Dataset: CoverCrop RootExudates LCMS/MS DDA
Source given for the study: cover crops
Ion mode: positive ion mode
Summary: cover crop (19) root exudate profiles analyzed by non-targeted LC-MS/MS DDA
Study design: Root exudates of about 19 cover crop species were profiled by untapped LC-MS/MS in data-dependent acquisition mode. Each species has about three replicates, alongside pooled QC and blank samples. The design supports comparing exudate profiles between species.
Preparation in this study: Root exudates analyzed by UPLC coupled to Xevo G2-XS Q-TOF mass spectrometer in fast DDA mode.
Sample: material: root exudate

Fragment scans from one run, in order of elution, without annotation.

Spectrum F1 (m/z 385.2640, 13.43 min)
Strong (10-100%): 289.202,206.136,133.066,100.116,335.269,341.228,178.087,193.082,277.128,280.161,304.153,322.170,251.129,340.220.

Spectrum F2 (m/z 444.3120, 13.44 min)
Strong (10-100%): 239.105,292.130,172.076,81.073,123.069,341.024,359.214,268.133,324.991,171.117,181.100,193.060,193.139,199.147.

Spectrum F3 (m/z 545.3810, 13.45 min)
Strong (10-100%): 291.236,454.199,488.402,289.088,159.138,259.080,210.987,478.055.

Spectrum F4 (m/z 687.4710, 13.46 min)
Strong (10-100%): 503.300,405.226,515.366,347.288,463.320,382.268,659.321.

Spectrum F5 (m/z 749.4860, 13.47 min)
Strong (10-100%): 749.487. Weak (0-10%): 677.468,703.496,225.191,573.580,321.239,437.323,674.519,737.574,493.255,704.490,285.270,668.515,713.602.

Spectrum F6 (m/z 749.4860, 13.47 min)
Strong (10-100%): 749.480. Weak (0-10%): 703.489,519.704,549.350,732.427,102.073,420.233,675.462,516.488,670.407,472.268,705.339,645.244,657.497.

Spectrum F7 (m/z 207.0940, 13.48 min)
Strong (10-100%): 148.090,124.087,165.123,83.061,165.112,121.069. Weak (0-10%): 121.033,178.073,84.052,155.106,79.053,80.050,119.086,125.058.

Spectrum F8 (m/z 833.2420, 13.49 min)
Strong (10-100%): 355.071,833.244,356.074,282.056,357.071,221.087,356.088,281.055,415.044,355.094,429.101,429.088,430.095,207.037.

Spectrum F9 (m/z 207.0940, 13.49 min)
Strong (10-100%): 124.089,148.091,83.062,165.117. Weak (0-10%): 122.076,98.962,84.068,125.076,162.097,107.062,207.097,166.099,66.037,105.034.

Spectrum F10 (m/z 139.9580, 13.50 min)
Strong (10-100%): 100.074,80.973,100.083,98.985. Weak (0-10%): 62.963,96.047,58.032,101.037,58.026,115.054.

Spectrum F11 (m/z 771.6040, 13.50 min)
Strong (10-100%): 600.518,248.046,574.528,599.503,195.010,456.342,491.389,754.600,229.146,243.208,517.387,615.502,645.497,753.599.

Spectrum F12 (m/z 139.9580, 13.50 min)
Strong (10-100%): 100.076,80.974,100.082. Weak (0-10%): 69.039,98.988,58.030,110.065,115.053,114.054,98.068,58.025,91.056.

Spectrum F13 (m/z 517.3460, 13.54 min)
Strong (10-100%): 89.066,269.178,415.051,119.085,159.095,359.160,364.176,247.054,321.142,365.162.

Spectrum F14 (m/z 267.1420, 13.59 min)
Strong (10-100%): 98.990,98.983,186.079,80.980. Weak (0-10%): 80.972,223.986,109.062,172.119,71.088,239.171,81.062,224.135,252.162.

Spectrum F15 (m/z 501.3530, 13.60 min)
Strong (10-100%): 295.175,277.164,402.064,474.259,271.144,135.072,135.081,460.968. Weak (0-10%): 427.302,291.230,335.795.

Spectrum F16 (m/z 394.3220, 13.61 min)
Strong (10-100%): 269.190,167.181,322.249,165.056,353.297,194.092,195.108,134.100,89.060,107.070,133.087,191.958,392.807.

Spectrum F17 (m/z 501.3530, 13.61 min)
Strong (10-100%): 295.170,344.841,343.223,295.186,147.067,135.084,151.151,277.156,248.152,297.940,461.336,277.144,133.065,189.127.

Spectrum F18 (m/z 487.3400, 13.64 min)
Strong (10-100%): 297.088,228.000,147.119,424.929,319.146,321.223,356.185,447.247,100.112,277.172,473.043.

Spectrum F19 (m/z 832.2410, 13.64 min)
Strong (10-100%): 355.071,281.055,503.107,221.086,282.063,356.075,341.023,832.232,281.041,296.110. Weak (0-10%): 430.086,577.139,429.093,579.136.

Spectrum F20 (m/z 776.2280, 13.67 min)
Strong (10-100%): 371.104,355.070,281.051,445.117,429.084,372.104,341.020,429.101,223.067,503.111,430.103,282.060,356.079,503.129.

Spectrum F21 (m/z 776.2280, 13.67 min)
Strong (10-100%): 371.103,355.071,429.089,281.054,445.126,372.105,297.087,445.110,430.088,223.067,341.020,356.072,503.111. Weak (0-10%): 282.054.

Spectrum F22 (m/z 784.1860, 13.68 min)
Strong (10-100%): 784.187. Weak (0-10%): 771.135,117.088,481.003,699.483,722.658,573.907,434.084,186.123,361.191,433.093,559.596,703.914,216.025.

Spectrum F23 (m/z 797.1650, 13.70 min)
Strong (10-100%): 797.165. Weak (0-10%): 91.050,592.149,195.098,496.402,255.154,770.500,365.256.

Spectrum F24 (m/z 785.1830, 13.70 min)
Strong (10-100%): 785.178. Weak (0-10%): 635.715,374.109,124.089,783.469,374.097,739.288,531.518,725.687,726.116,189.134.

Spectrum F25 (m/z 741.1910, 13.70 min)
Strong (10-100%): 281.052,341.021,282.052,415.040,429.089,355.073,416.028,503.107. Weak (0-10%): 147.069,356.069,245.014,369.130,221.078,359.031.

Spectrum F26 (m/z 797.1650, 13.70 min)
Strong (10-100%): 797.165. Weak (0-10%): 698.987,181.128,544.271,591.431,715.937,231.197,175.131,666.959,402.717,650.659,513.308,644.624,525.411.

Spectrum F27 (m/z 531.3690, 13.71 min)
Strong (10-100%): 503.350,296.184,441.261,278.205,406.339.

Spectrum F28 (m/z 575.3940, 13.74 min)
Strong (10-100%): 415.287,497.702,281.052,534.958,416.150.

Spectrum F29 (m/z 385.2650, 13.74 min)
Strong (10-100%): 213.116,110.034,141.104,314.149,133.062,274.124,121.063,87.042,95.047.

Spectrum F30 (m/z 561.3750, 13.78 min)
Strong (10-100%): 385.296,96.091,142.933,324.230.

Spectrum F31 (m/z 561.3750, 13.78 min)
Strong (10-100%): 561.372,357.215,532.641,559.442.

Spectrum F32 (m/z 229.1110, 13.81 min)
Strong (10-100%): 148.090,107.060. Weak (0-10%): 135.118,214.154,133.837,131.059,131.065,88.934,133.106,147.096,171.104,102.965,166.051,172.080.

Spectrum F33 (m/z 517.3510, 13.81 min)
Strong (10-100%): 363.184,117.077,231.008,473.248,318.177,111.080,395.780,142.072,247.049,453.245.

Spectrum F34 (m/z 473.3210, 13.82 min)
Strong (10-100%): 446.238,401.224,341.207,383.109.

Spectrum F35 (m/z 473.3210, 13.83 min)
Strong (10-100%): 361.019,446.256,167.066,229.136,385.195,391.936,261.136,265.174,151.097,177.009.

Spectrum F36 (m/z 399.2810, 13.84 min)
Strong (10-100%): 320.218,73.026,339.110,253.096,125.018,164.923,150.084,192.098,229.084,137.062,307.071,295.163,258.228,341.006.

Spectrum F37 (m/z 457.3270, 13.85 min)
Strong (10-100%): 420.074,295.167,455.781,296.183,161.141,289.222,263.124.

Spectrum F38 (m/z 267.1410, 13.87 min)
Strong (10-100%): 98.990,98.983. Weak (0-10%): 109.101,237.146,185.138,240.008,100.070,139.073,223.967,223.982.

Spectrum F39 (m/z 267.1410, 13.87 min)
Strong (10-100%): 98.985,98.993,80.977. Weak (0-10%): 171.126,151.067,167.085,238.117,252.169.

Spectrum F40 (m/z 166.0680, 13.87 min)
Strong (10-100%): 124.090,93.076,118.071,125.089,96.067. Weak (0-10%): 125.060,140.050,121.066,66.036,78.042,107.065,148.079,83.056,84.043.

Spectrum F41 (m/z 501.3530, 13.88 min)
Strong (10-100%): 295.176,501.346,277.164,321.241,135.083,183.050,425.218,417.122,419.405,497.349,378.210.

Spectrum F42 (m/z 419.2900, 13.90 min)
Strong (10-100%): 149.022,150.029. Weak (0-10%): 411.283,304.125,120.082,402.976,65.037,173.059,57.067,150.013,401.973.

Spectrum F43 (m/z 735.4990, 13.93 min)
Strong (10-100%): 735.506,689.510. Weak (0-10%): 396.953,689.524,131.081,690.656,600.501,547.464,605.431.

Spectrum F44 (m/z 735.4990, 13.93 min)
Strong (10-100%): 735.493,395.333. Weak (0-10%): 699.704,654.954,101.099,504.303,600.501,699.597,235.134,599.512,628.373,708.526.

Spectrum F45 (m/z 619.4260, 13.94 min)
Strong (10-100%): 592.472,352.228,158.155,147.125,251.198,410.394,484.483,555.968,607.756.

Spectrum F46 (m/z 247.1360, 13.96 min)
Strong (10-100%): 124.087,124.097,191.004. Weak (0-10%): 73.032,199.041,178.122,141.014,160.115,83.063,106.962,148.079,219.084.

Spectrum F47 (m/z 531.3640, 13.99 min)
Strong (10-100%): 295.171,311.145,328.110,146.098,265.219,487.090,502.298.

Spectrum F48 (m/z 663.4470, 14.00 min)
Strong (10-100%): 607.411,551.342,344.233,557.923,608.413,390.273,608.384,439.190,439.251,495.261.

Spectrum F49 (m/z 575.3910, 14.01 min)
Strong (10-100%): 466.513,494.946,289.256,395.109,514.283,319.139,291.201.

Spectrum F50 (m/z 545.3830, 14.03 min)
Strong (10-100%): 133.085,277.167,344.209.

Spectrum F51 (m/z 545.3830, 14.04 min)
Strong (10-100%): 177.109,333.114,492.801,127.069,534.929,454.282,484.262,528.302.

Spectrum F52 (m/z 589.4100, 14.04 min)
Strong (10-100%): 261.167,572.498,253.158,372.152,469.345.

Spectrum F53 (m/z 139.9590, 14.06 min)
Strong (10-100%): 100.077,80.976,98.989. Weak (0-10%): 77.035,84.080,115.053.

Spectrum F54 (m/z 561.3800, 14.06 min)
Strong (10-100%): 121.099,520.512,393.219,149.132,355.164,427.311,500.374.

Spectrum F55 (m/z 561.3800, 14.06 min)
Strong (10-100%): 195.131,259.238,430.250,151.096,390.206,196.002,261.175.

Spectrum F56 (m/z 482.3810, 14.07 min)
Strong (10-100%): 441.297,283.184,178.116,133.091. Weak (0-10%): 316.161,442.307,89.065,133.081,172.096,298.145,315.166,254.253,185.084,177.106.

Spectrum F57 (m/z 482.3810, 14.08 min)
Strong (10-100%): 441.293,442.292,442.312,89.058. Weak (0-10%): 90.065,177.118,133.091,166.118,427.005,171.004,458.501,152.101,239.148,133.082.

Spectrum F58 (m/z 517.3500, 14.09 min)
Strong (10-100%): 429.178,281.057,311.186,307.245,499.447.

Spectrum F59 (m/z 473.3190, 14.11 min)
Strong (10-100%): 383.260,429.322,221.990,339.312.

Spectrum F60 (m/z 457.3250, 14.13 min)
Strong (10-100%): 305.173,286.059,143.088,245.232,256.262,186.127.

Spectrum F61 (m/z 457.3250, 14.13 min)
Strong (10-100%): 283.264,448.688,352.361,157.064,319.127.

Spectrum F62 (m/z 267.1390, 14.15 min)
Strong (10-100%): 98.986,98.978,252.173. Weak (0-10%): 221.109,225.150.

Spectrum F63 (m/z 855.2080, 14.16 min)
Strong (10-100%): 855.210. Weak (0-10%): 447.117,772.972,449.121,540.786,301.099,312.261,284.051,571.492,498.387,355.060,377.298,345.000,775.385.

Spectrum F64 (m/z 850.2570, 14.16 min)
Strong (10-100%): 371.104,355.071,281.055,356.072,445.109,429.090,372.106,446.120,297.088,223.069,341.022,368.857. Weak (0-10%): 765.351,768.927.

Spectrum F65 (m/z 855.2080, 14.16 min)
Strong (10-100%): 855.206. Weak (0-10%): 747.895,606.540,375.098,773.515,433.085,840.332,272.199,506.078,797.070,825.570,446.125,809.534,269.975.

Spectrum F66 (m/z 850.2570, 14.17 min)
Strong (10-100%): 371.102,355.069,445.128,429.086,281.050,372.102,223.064,281.063,356.071,430.101,446.128. Weak (0-10%): 341.016,221.085,298.091.

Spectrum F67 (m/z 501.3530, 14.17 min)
Strong (10-100%): 221.113,135.081,295.166,295.176,97.101,417.133,133.064,277.176,458.293.

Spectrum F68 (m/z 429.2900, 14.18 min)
Strong (10-100%): 389.156,301.794,259.047,261.130,167.012.

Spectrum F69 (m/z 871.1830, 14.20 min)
Strong (10-100%): 871.173. Weak (0-10%): 831.674,661.457,213.197,288.004,829.626,736.926,670.246,744.595,771.517.

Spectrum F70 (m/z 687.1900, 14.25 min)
Strong (10-100%): 431.087,432.097,429.095,357.069,358.072,343.009,430.094,221.093,431.068,344.014,221.080,359.063,432.077,267.015.

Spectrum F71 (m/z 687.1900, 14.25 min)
Strong (10-100%): 432.088,343.014,430.091,431.084,344.011,221.085,431.099,358.074,357.071,433.103,358.091,207.034,357.085,429.083.

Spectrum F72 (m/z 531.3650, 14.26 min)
Strong (10-100%): 503.276,495.321,173.130,249.150,345.816,416.159,470.261.

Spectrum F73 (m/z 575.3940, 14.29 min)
Strong (10-100%): 489.247,286.198,298.140,316.102,106.968,560.161.

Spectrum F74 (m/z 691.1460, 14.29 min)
Strong (10-100%): 691.154. Weak (0-10%): 316.232,355.111,505.302,656.498,679.090,401.228,424.455,267.114,343.016,440.185,649.550.

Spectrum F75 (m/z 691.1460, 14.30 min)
Strong (10-100%): 691.148. Weak (0-10%): 645.442,511.327,655.634,676.666,662.441,573.561.

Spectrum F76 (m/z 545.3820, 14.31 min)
Strong (10-100%): 510.323,500.303,210.129,222.153,366.187.

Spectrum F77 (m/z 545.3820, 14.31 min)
Strong (10-100%): 426.303,375.933,363.164,324.951,258.115,267.181,505.152,505.511,510.041.

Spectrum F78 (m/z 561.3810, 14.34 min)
Strong (10-100%): 439.805,477.228,477.262,550.617,416.871.

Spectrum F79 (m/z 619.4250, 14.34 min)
Strong (10-100%): 339.304,602.412,471.232,239.140.

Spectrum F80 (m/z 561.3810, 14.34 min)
Strong (10-100%): 388.060,399.202,429.288.

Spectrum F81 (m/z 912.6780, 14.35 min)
Strong (10-100%): 912.667,523.388,432.083,598.805,682.388,727.972,632.282,223.082,673.460,886.154.

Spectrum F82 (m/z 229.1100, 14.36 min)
Strong (10-100%): 148.088,107.064. Weak (0-10%): 107.058,152.145,183.085,199.134,187.123,214.129.

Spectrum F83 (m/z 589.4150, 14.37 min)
Strong (10-100%): 589.422. Weak (0-10%): 549.525,409.186,244.850,391.116,274.079,250.901.

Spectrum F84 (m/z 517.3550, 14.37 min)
Strong (10-100%): 351.938,367.167,499.272,261.064,90.971,234.129,346.130,337.148,347.299.

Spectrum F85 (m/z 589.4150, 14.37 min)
Strong (10-100%): 269.085,283.117,562.311,91.055.

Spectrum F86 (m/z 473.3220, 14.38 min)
Strong (10-100%): 446.245,414.327,473.319,446.965,204.018,364.890,455.313,198.992,277.214,349.734.

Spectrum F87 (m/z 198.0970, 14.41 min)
Strong (10-100%): 91.056,181.111. Weak (0-10%): 169.076,181.119,117.025,158.094,154.059,138.056,157.021.

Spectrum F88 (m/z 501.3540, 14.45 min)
Strong (10-100%): 295.174,277.164,368.226,303.145,460.980,274.033,461.023,460.946.

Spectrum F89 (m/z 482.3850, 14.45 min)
Strong (10-100%): 441.300,442.305,283.178,151.104. Weak (0-10%): 133.096,433.948,137.079,195.116,442.288,415.107,424.352,458.944,134.086,177.110.

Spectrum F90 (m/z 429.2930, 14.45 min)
Strong (10-100%): 227.140,257.201,242.192,304.160,411.186,168.950,345.145,285.185,411.157.

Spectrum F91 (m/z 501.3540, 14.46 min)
Strong (10-100%): 295.179,135.078,277.160,135.083,263.119,241.103,181.083,228.913,309.098.
